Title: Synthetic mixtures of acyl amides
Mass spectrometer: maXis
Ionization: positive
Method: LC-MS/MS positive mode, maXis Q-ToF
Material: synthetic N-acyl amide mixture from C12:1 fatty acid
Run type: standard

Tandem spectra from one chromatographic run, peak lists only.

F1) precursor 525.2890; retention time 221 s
277.1052 [4], 339.1610 [4], 525.2870 [100]

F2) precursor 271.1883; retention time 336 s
88.0767 [11], 106.0884 [7], 109.0636 [4], 151.1113 [5], 256.2671 [8], 271.1885 [100]

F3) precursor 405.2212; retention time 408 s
95.0850 [3], 149.0045 [12], 151.0008 [3], 163.1488 [3], 166.0308 [5], 180.0478 [15], 208.0427 [100], 209.0449 [12], 210.0416 [3], 225.0689 [65], 226.0731 [9], 227.0630 [4], 405.2269 [4]

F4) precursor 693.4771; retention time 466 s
221.1484 [2], 293.1388 [2], 323.1592 [3], 693.4769 [100]

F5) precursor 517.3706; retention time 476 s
97.0634 [6], 123.0403 [6], 253.1059 [5], 255.1154 [4], 517.3723 [100]

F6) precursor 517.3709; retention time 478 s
123.0479 [6], 181.0824 [7], 459.3089 [5], 517.3719 [100]

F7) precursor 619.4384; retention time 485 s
123.0413 [1], 137.0568 [1], 209.0775 [1], 269.9359 [1], 290.9328 [1], 323.1489 [1], 330.9989 [1], 331.9518 [1], 333.9493 [1], 351.9579 [1], 352.9449 [1], 393.9717 [1], 413.9776 [1], 415.9753 [1], 455.9875 [1], 475.9930 [1], 477.9861 [3], 494.0085 [1], 540.0032 [9], 541.0034 [1], 558.0117 [3], 619.4395 [100]

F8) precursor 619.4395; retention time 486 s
123.0383 [1], 133.0849 [1], 139.0751 [1], 289.9418 [1], 290.1686 [1], 331.9529 [1], 332.9371 [1], 351.9553 [1], 391.9802 [1], 393.9708 [2], 413.9810 [1], 415.9722 [1], 416.9592 [1], 443.1665 [2], 455.9899 [1], 475.9899 [2], 477.9876 [4], 540.0048 [11], 541.0095 [1], 558.0164 [3], 617.3436 [1], 619.4380 [100]

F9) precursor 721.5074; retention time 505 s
123.0424 [7], 197.0800 [3], 283.1186 [3], 719.4733 [4], 721.5062 [100]

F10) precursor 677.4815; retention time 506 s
165.0873 [1], 183.0640 [1], 197.0782 [3], 209.0825 [2], 381.1868 [1], 677.4799 [100]

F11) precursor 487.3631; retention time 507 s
164.0786 [4], 197.0779 [3], 487.3599 [100]

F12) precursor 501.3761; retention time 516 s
99.0437 [3], 111.0453 [2], 123.0417 [10], 123.0817 [3], 195.0993 [2], 251.1249 [2], 501.3766 [100]
